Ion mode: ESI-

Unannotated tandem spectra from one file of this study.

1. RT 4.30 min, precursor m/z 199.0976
{155.1078, 100.0}

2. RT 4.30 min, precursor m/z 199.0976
{155.1079, 100.0}

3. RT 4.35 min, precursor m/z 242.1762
{242.1762, 100.0}

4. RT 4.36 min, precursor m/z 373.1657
{373.1638, 100.0}
{329.1757, 52.3}

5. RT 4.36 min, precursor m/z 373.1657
{373.1641, 100.0}
{329.1756, 67.6}

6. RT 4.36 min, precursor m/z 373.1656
{373.1635, 100.0}
{329.1758, 49.4}

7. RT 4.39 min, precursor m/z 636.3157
{636.3159, 100.0}

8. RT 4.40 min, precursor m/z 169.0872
{169.0872, 100.0}
{125.0973, 20.6}

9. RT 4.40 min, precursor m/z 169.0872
{125.0973, 100.0}
{71.0500, 22.2}
{169.0873, 13.6}

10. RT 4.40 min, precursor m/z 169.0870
{125.0973, 100.0}
{71.0500, 21.5}

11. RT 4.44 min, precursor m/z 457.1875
{457.1873, 100.0}
{313.1812, 40.4}
{117.0192, 37.0}

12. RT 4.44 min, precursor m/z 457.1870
{457.1873, 100.0}
{117.0194, 77.3}
{313.1812, 68.8}

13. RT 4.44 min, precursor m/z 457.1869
{457.1870, 100.0}
{117.0194, 34.3}
{313.1811, 32.8}

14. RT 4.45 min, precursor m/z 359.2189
{359.2189, 100.0}

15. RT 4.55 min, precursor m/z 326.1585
{326.1584, 100.0}

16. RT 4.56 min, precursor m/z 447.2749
{447.2749, 100.0}

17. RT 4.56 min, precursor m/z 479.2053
{479.2055, 100.0}

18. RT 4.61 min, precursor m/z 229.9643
{227.9665, 100.0}
{229.9643, 96.7}

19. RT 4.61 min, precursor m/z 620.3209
{620.3211, 100.0}

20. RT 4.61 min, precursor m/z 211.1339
{211.1339, 100.0}
{183.1390, 9.3}

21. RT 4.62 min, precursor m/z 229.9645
{80.9169, 100.0}
{229.9647, 36.9}
{185.9747, 5.7}

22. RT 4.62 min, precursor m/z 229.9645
{80.9168, 100.0}
{229.9648, 41.4}

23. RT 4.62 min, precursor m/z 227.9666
{227.9666, 100.0}

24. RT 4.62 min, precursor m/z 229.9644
{80.9167, 100.0}
{229.9646, 42.8}

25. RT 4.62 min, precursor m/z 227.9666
{78.9188, 100.0}
{227.9667, 17.4}

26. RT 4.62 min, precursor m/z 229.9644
{80.9168, 100.0}
{229.9646, 15.1}
{185.9746, 2.4}

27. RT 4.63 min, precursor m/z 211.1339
{211.1341, 100.0}
{183.1391, 11.9}

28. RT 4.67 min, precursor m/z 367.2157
{367.2160, 100.0}

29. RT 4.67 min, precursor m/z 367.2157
{367.2166, 100.0}
{94.9809, 11.6}
{349.2046, 3.5}

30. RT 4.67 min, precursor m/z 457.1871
{413.1974, 100.0}
{457.1890, 51.4}

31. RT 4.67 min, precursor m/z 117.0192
{117.0191, 100.0}

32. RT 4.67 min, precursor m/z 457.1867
{413.1980, 100.0}
{457.1893, 42.5}

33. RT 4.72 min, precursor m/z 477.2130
{431.2076, 100.0}
{477.2160, 32.1}

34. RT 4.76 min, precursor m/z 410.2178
{410.2173, 100.0}
{291.1603, 16.7}
{118.0512, 16.7}

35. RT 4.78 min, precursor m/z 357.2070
{357.2071, 100.0}

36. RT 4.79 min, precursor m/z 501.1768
{455.1715, 100.0}
{501.1772, 58.3}

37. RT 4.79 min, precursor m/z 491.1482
{491.1492, 100.0}
{491.2274, 12.8}

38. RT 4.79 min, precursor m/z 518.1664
{61.9881, 100.0}
{518.1661, 4.3}

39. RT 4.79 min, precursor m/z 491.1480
{491.1493, 100.0}
{491.2287, 18.6}

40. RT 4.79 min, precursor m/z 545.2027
{545.2027, 100.0}

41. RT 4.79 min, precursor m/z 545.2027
{89.0244, 100.0}
{545.2054, 6.8}

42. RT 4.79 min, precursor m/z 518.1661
{61.9880, 100.0}
{518.1640, 5.1}
{208.8266, 1.7}

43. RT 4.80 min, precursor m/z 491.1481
{491.1472, 100.0}
{208.9131, 26.0}

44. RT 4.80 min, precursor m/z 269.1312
{62.9638, 100.0}
{269.1314, 52.3}

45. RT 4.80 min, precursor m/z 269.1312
{62.9638, 100.0}
{269.1313, 56.0}

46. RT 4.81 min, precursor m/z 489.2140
{443.2079, 100.0}
{489.2144, 58.3}
{461.2184, 48.0}
{415.2137, 15.4}
{381.2077, 12.8}

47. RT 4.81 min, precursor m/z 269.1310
{269.1310, 100.0}

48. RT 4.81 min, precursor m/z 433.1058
{433.1057, 100.0}
{397.1296, 53.0}

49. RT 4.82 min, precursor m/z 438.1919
{438.1918, 100.0}

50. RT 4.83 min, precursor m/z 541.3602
{541.3604, 100.0}

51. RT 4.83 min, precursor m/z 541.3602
{541.3632, 100.0}
{158.1187, 39.3}
{511.3504, 28.4}
{467.3246, 27.0}

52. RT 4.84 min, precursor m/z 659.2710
{103.0038, 100.0}
{59.0135, 47.3}

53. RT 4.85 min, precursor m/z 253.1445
{209.1549, 100.0}
{253.1451, 11.3}

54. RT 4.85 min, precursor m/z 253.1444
{209.1548, 100.0}
{253.1448, 9.4}

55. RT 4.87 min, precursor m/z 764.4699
{764.4698, 100.0}

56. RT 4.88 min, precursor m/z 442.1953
{441.1914, 100.0}
{442.1953, 27.8}

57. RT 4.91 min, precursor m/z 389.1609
{389.1590, 100.0}
{301.1809, 35.8}

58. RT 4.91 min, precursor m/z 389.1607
{389.1591, 100.0}
{301.1812, 32.2}

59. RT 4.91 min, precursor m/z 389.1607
{389.1606, 100.0}

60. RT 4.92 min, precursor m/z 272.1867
{272.1867, 100.0}
